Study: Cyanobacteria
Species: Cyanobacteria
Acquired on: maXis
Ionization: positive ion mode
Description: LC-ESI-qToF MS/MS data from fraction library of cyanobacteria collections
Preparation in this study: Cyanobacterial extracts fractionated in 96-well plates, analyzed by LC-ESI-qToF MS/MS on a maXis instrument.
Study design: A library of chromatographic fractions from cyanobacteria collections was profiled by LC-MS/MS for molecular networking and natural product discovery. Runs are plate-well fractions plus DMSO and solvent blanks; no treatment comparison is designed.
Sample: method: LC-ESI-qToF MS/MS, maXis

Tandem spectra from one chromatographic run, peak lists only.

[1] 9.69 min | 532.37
HIGH [over 40%]	532.36
MID [10 to 40%]	529.40
LOW [up to 10%]	167.09,190.84,191.78,221.14,226.95,257.26,276.15,294.94,336.26,362.91,365.15,379.91,380.77,395.22,402.30,406.24,495.34,496.80,498.91,523.60,528.83,529.45,529.84,529.91,530.32,530.38

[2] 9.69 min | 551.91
HIGH [over 40%]	148.00,158.96,194.94,203.65,222.07,226.96,232.63,236.09,245.07,254.14,255.98,311.30,485.35,487.00,513.12,514.82,531.37,533.44,542.39,543.38,545.64,551.63

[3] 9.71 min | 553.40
HIGH [over 40%]	553.38
LOW [up to 10%]	181.16,216.92,254.14,287.31,288.92,298.45,302.24,363.93,367.94,397.29,429.25,472.91,476.58,488.89,510.89,518.32,542.39,543.88,544.88,550.62,550.90,551.36,551.51,551.63,551.88,553.20,553.29

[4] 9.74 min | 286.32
HIGH [over 40%]	286.31
MID [10 to 40%]	217.89,236.46
LOW [up to 10%]	100.20,103.08,125.12,139.12,146.13,154.13,173.16,181.15,188.17,193.25,215.21,216.04,217.11,223.24,228.20,266.28,269.27,284.29,284.33

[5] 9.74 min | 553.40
HIGH [over 40%]	553.38
MID [10 to 40%]	227.97,301.22,543.88,550.64,551.63
LOW [up to 10%]	90.97,158.97,188.60,210.11,216.93,219.13,274.26,283.17,339.89,345.92,370.20,399.20,510.33,511.22,518.32,520.37,546.31,550.59,551.32,551.40,553.50,553.57

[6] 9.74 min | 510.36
HIGH [over 40%]	508.58,510.35
MID [10 to 40%]	135.06,226.95,306.89,373.21,400.37,472.80,510.56,510.59
LOW [up to 10%]	133.08,133.59,233.23,254.15,254.28,256.27,305.18,317.90,358.24,371.16,375.82,397.23,434.06,435.25,447.81,493.55,499.86,508.31

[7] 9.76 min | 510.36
HIGH [over 40%]	508.58
MID [10 to 40%]	510.34,510.60
LOW [up to 10%]	133.08,158.96,254.64,255.29,256.30,299.98,308.15,345.06,352.69,362.42,371.20,374.87,380.28,440.87,442.86,466.53,474.14,492.43,499.84,507.33,507.87,508.21,508.54,508.66,510.57

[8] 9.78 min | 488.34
HIGH [over 40%]	488.33
LOW [up to 10%]	112.11,125.13,180.08,207.19,209.54,210.12,226.96,255.21,270.98,276.15,277.09,294.94,300.91,308.89,314.73,351.70,352.91,356.91,362.92,427.19,442.18,463.86,477.84,485.36,485.79,486.35,488.65

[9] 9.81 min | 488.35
HIGH [over 40%]	488.33
MID [10 to 40%]	117.09,336.75,443.09,467.16,477.34,486.35
LOW [up to 10%]	217.11,217.92,226.96,254.15,303.01,362.22,400.26,406.17,419.87,457.69,473.46,485.28,488.40

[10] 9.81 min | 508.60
HIGH [over 40%]	508.58
MID [10 to 40%]	505.82
LOW [up to 10%]	158.97,232.13,243.12,305.91,306.89,337.29,337.89,353.74,362.31,372.17,397.24,439.16,444.25,462.16,466.17,481.25,499.85,505.33,505.36,506.11,506.53

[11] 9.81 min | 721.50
HIGH [over 40%]	721.48
MID [10 to 40%]	446.89
LOW [up to 10%]	158.98,165.06,200.95,203.91,226.96,241.06,242.93,310.83,337.93,352.86,367.13,382.25,384.82,413.25,471.76,482.55,494.58,515.88,516.89,575.34,624.81,654.41,685.43,697.67,717.53,719.50

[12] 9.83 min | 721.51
HIGH [over 40%]	721.48
MID [10 to 40%]	446.89
LOW [up to 10%]	158.96,176.66,176.83,226.95,227.19,227.96,243.18,244.96,246.91,246.95,270.19,378.89,386.21,392.85,430.92,432.82,433.76,447.90,450.04,466.25,556.87,566.34,667.11,686.97,717.50,719.25

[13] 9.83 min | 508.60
HIGH [over 40%]	508.58
MID [10 to 40%]	256.30,371.16,439.15
LOW [up to 10%]	76.08,162.94,186.08,197.01,213.09,220.94,226.94,243.30,270.31,306.79,306.89,343.13,375.19,396.86,411.24,434.06,446.73,505.22,505.34,505.38,506.55,506.60,508.41,508.99

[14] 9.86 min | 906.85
HIGH [over 40%]	226.95,238.08,243.95,362.93,430.92,456.84,566.89,645.84,695.14,702.86,904.69
MID [10 to 40%]	61.09,158.96,227.95,271.20,297.32,500.27,565.13,573.98,594.76,632.28,634.88,635.89,671.85,708.35,833.05,903.56,903.65

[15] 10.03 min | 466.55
HIGH [over 40%]	466.53
MID [10 to 40%]	466.32,466.82
LOW [up to 10%]	158.96,195.06,214.25,225.10,226.95,242.29,259.92,276.78,284.82,315.23,330.25,332.93,358.72,398.23,407.82,428.83,431.25,444.15,450.88,454.14,460.17,463.77,466.23,466.37,466.48

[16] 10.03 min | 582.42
HIGH [over 40%]	582.40
LOW [up to 10%]	115.11,135.05,173.15,175.96,177.11,184.89,214.15,226.95,272.20,301.15,308.89,340.42,368.28,378.90,388.85,413.26,430.91,447.90,470.78,495.30,514.81,555.05,574.88,579.54,579.67,580.42,582.71

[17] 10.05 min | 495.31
HIGH [over 40%]	495.30
MID [10 to 40%]	495.57
LOW [up to 10%]	109.10,115.91,132.03,158.96,159.05,226.95,236.88,242.28,281.07,288.92,292.92,294.95,318.90,323.13,362.92,371.18,392.05,426.88,431.11,455.31,458.15,488.15,492.55,493.34,493.55,495.44

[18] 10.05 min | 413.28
HIGH [over 40%]	413.27
MID [10 to 40%]	410.47
LOW [up to 10%]	109.10,184.89,301.14,329.31,348.18,371.16,372.18,387.61,389.18,396.41,409.20,410.42,411.31,411.47,413.15,413.36,413.45,413.49

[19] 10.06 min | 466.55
HIGH [over 40%]	466.53
MID [10 to 40%]	466.82
LOW [up to 10%]	79.89,158.97,184.89,208.03,242.28,248.90,252.88,259.14,270.31,307.18,313.78,316.81,396.84,398.81,447.21,460.15,463.32,466.31,466.62,466.72

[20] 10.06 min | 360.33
HIGH [over 40%]	360.32
MID [10 to 40%]	158.97
LOW [up to 10%]	78.12,82.15,137.13,153.55,221.14,226.95,256.26,302.77,322.85,328.26,337.23,358.14,358.27,360.26

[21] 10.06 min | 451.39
HIGH [over 40%]	451.38
MID [10 to 40%]	413.27
LOW [up to 10%]	190.02,200.95,203.90,226.01,240.24,265.23,314.85,331.12,332.50,341.31,382.83,402.86,411.03,411.10,434.47,451.22

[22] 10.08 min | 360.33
HIGH [over 40%]	360.32
MID [10 to 40%]	226.95
LOW [up to 10%]	129.60,158.96,222.80,237.46,269.04,272.87,290.98,302.31,315.98,323.22,333.05,350.83,358.35,360.22

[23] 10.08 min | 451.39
HIGH [over 40%]	451.38
MID [10 to 40%]	413.26
LOW [up to 10%]	116.11,204.14,220.93,320.86,385.17,389.21,414.26,415.77,424.24,449.30

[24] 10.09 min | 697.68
HIGH [over 40%]	360.32
MID [10 to 40%]	226.95,361.33
LOW [up to 10%]	158.96,167.12,184.89,224.93,253.88,280.51,288.86,288.92,292.25,339.71,351.15,360.40,362.33,372.89,410.51,424.90,430.92,432.91,483.76,566.87,677.47,693.75,694.46,695.59,697.47

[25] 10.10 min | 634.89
HIGH [over 40%]	226.95,362.93,430.92
MID [10 to 40%]	51.44,158.97,178.63,294.94,363.93,431.92,498.90,598.41,606.38,633.16
LOW [up to 10%]	159.97,227.95,249.14,276.05,295.95,338.34,432.43,454.73,492.90,599.41,599.50,625.31,632.48,633.30,634.91

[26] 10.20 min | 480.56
HIGH [over 40%]	480.55
LOW [up to 10%]	140.04,171.97,172.15,221.24,224.53,228.26,242.27,243.95,247.06,254.14,269.11,280.88,282.18,307.18,323.17,325.85,344.10,346.97,352.83,373.13,396.28,397.95,419.33,436.97,441.30,462.23,477.33

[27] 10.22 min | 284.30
HIGH [over 40%]	284.30
LOW [up to 10%]	59.32,75.58,99.05,119.02,120.99,135.05,138.84,156.09,159.00,163.62,165.76,183.21,198.90,202.54,204.01,214.30,219.16,226.84,230.86,243.99,261.96,266.28,266.30,275.62,282.13,282.16,284.13

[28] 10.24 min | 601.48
HIGH [over 40%]	601.46
MID [10 to 40%]	158.96,226.95,362.93,598.38,598.91
LOW [up to 10%]	189.04,208.40,214.15,243.05,243.17,250.18,263.12,287.12,294.94,356.82,407.05,430.90,465.21,482.77,498.90,557.53,587.31,595.41,599.27,599.39,599.89,601.40

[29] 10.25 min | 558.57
HIGH [over 40%]	226.95,558.44,558.56
MID [10 to 40%]	158.96,218.92,243.88,248.02,262.91,371.16,420.88,424.91,425.05,426.01,493.34,519.37,524.36,554.87,555.35,555.84,558.93

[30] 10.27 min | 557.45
HIGH [over 40%]	557.44
LOW [up to 10%]	140.96,158.96,284.80,288.93,332.94,346.23,352.90,371.16,381.31,389.85,420.88,422.90,442.83,493.10,510.41,517.94,548.71,553.87,554.37,554.86,557.28,557.33

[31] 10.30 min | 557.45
HIGH [over 40%]	557.44
LOW [up to 10%]	132.99,135.00,226.96,254.28,268.93,277.14,354.90,373.57,376.14,387.17,418.05,424.91,433.74,444.35,456.85,486.78,498.92,503.28,509.96,521.07,553.88,554.36,554.40,554.54,554.87,555.34,555.37

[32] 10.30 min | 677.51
HIGH [over 40%]	677.49
MID [10 to 40%]	675.47
LOW [up to 10%]	80.85,101.58,183.09,184.88,242.92,292.26,320.85,325.02,336.92,336.95,349.20,360.35,363.94,419.06,424.21,435.37,463.26,466.53,472.88,577.38,605.80,674.51,674.56,674.74,675.25,675.98

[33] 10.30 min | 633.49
HIGH [over 40%]	226.95,633.47
MID [10 to 40%]	158.96,226.87,362.92,430.91,631.43
LOW [up to 10%]	45.30,126.07,135.00,143.99,159.97,226.91,244.93,247.92,268.31,292.97,301.14,354.89,380.17,383.19,384.80,463.19,469.31,480.74,548.46,566.87,630.52

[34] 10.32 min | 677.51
HIGH [over 40%]	677.49
LOW [up to 10%]	104.46,112.05,173.09,185.08,199.09,200.95,219.09,226.95,288.93,303.15,382.84,425.20,430.92,444.92,462.44,473.85,484.28,540.89,552.33,592.18,614.16,641.44,663.70,674.41,675.35,675.47,677.38

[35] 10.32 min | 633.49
HIGH [over 40%]	633.47
MID [10 to 40%]	158.96,226.95,362.93,430.91
LOW [up to 10%]	98.00,139.62,155.07,159.97,195.17,229.10,287.17,288.84,294.93,349.27,352.80,353.27,357.88,362.32,385.29,497.31,498.89,500.91,551.95,598.39,631.44,631.65,633.30

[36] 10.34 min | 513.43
HIGH [over 40%]	513.41
MID [10 to 40%]	510.59
LOW [up to 10%]	81.08,226.95,249.92,270.29,271.07,278.79,302.14,306.89,308.89,309.89,311.93,325.97,331.79,356.56,362.92,381.16,472.46,492.67,510.34,510.51,510.56,510.84,511.32,511.57,511.82,511.91

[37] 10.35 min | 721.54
HIGH [over 40%]	721.52
MID [10 to 40%]	447.90
LOW [up to 10%]	158.96,200.10,205.54,226.95,227.44,247.21,259.12,261.10,263.10,310.92,331.06,336.92,372.18,455.26,480.34,498.90,519.32,524.85,596.38,685.43,688.80,703.54,713.70,718.80,719.49,719.82

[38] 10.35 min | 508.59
HIGH [over 40%]	508.58
LOW [up to 10%]	108.52,119.34,140.61,163.62,184.89,226.95,232.12,242.28,256.29,284.97,298.92,307.18,371.17,372.17,378.79,379.06,395.24,407.40,423.89,439.19,440.95,441.16,477.58,505.35,508.21,508.34,508.67

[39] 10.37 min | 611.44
HIGH [over 40%]	611.42
LOW [up to 10%]	200.96,213.34,226.95,243.18,270.31,277.18,336.93,343.20,362.80,362.93,444.86,450.82,465.35,498.90,540.34,576.78,579.35,580.35,608.48,608.94,609.45,609.46,609.66,609.77,611.29,611.56,611.65

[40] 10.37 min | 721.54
HIGH [over 40%]	721.52
LOW [up to 10%]	58.23,74.64,158.97,170.08,184.11,199.10,202.86,216.92,226.95,247.92,249.91,301.21,320.86,322.22,362.93,379.92,433.41,447.91,448.88,466.89,521.15,582.88,585.06,629.73,673.36,702.87,721.66

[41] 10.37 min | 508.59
HIGH [over 40%]	508.58
LOW [up to 10%]	158.97,202.89,221.44,226.95,256.26,257.31,269.30,278.29,284.33,302.92,304.12,304.90,305.17,306.89,374.89,437.19,439.15,441.13,441.91,442.31,460.23,465.18,472.76,492.57,505.37,505.82,508.89

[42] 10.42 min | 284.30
HIGH [over 40%]	284.30
LOW [up to 10%]	65.99,81.65,111.11,143.48,150.93,167.49,182.00,185.24,207.04,216.92,218.91,223.11,228.90,234.39,266.27,277.76

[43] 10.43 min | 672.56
HIGH [over 40%]	158.96,226.95,672.45
MID [10 to 40%]	71.29,101.39,121.07,127.04,161.13,195.78,259.06,291.23,301.18,302.14,328.13,350.87,362.98,403.83,404.82,404.92,430.96,467.29,468.90,485.28,486.88,507.10,538.16,598.41,669.44

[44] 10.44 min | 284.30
HIGH [over 40%]	284.30
LOW [up to 10%]	46.99,94.09,122.94,140.37,143.17,156.99,176.02,186.65,215.99,229.12,230.89,238.19,238.26,281.65,284.18

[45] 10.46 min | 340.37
HIGH [over 40%]	340.35
MID [10 to 40%]	338.34
LOW [up to 10%]	49.15,68.39,114.06,114.09,123.08,125.10,133.99,151.16,157.13,161.97,190.90,252.87,254.25,296.30,303.12,303.31,308.45,321.31,322.31,323.12,323.16,323.28,337.14,338.25,340.18,340.23

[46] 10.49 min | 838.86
HIGH [over 40%]	226.95
MID [10 to 40%]	158.96,362.92,494.57,566.88,702.87,770.85,838.55
LOW [up to 10%]	90.97,226.83,227.95,242.93,260.87,268.85,297.92,305.17,317.20,435.17,499.91,529.82,568.89,624.99,634.87,635.86,685.44,715.24,835.57,838.82

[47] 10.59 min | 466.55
HIGH [over 40%]	466.53
MID [10 to 40%]	226.95
LOW [up to 10%]	168.89,181.06,240.88,242.29,265.96,272.97,292.33,329.02,338.99,349.20,397.21,406.99,429.57,443.32,463.27,466.31,466.82

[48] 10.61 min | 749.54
HIGH [over 40%]	749.52
MID [10 to 40%]	158.96,226.95,709.38,710.38,711.38,746.84
LOW [up to 10%]	176.57,243.94,298.91,343.22,362.92,408.83,447.91,456.84,466.52,479.91,493.54,494.57,542.94,558.54,566.88,584.86,604.40,706.61,712.38,747.85,749.67

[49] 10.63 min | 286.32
HIGH [over 40%]	284.29,286.31
LOW [up to 10%]	90.98,133.09,159.97,165.13,189.02,217.12,221.07,253.68,267.10,268.29,283.18,283.92,284.61,286.16,286.20,286.23,286.27,286.41

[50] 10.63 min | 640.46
HIGH [over 40%]	640.44
MID [10 to 40%]	201.96,251.17,290.15,298.93,371.16,637.45,640.30,640.59
LOW [up to 10%]	62.41,200.95,226.95,255.22,281.94,283.26,284.82,293.29,352.89,400.84,415.93,420.75,430.94,446.88,507.14,523.40,544.65,574.06,637.98

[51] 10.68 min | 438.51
HIGH [over 40%]	438.50
LOW [up to 10%]	79.63,90.97,158.96,185.89,186.88,187.22,213.23,214.25,215.25,217.22,232.14,232.31,238.91,242.29,271.32,279.16,337.64,371.17,371.60,373.14,391.20,425.25,436.20,438.25,438.31,438.45,438.59
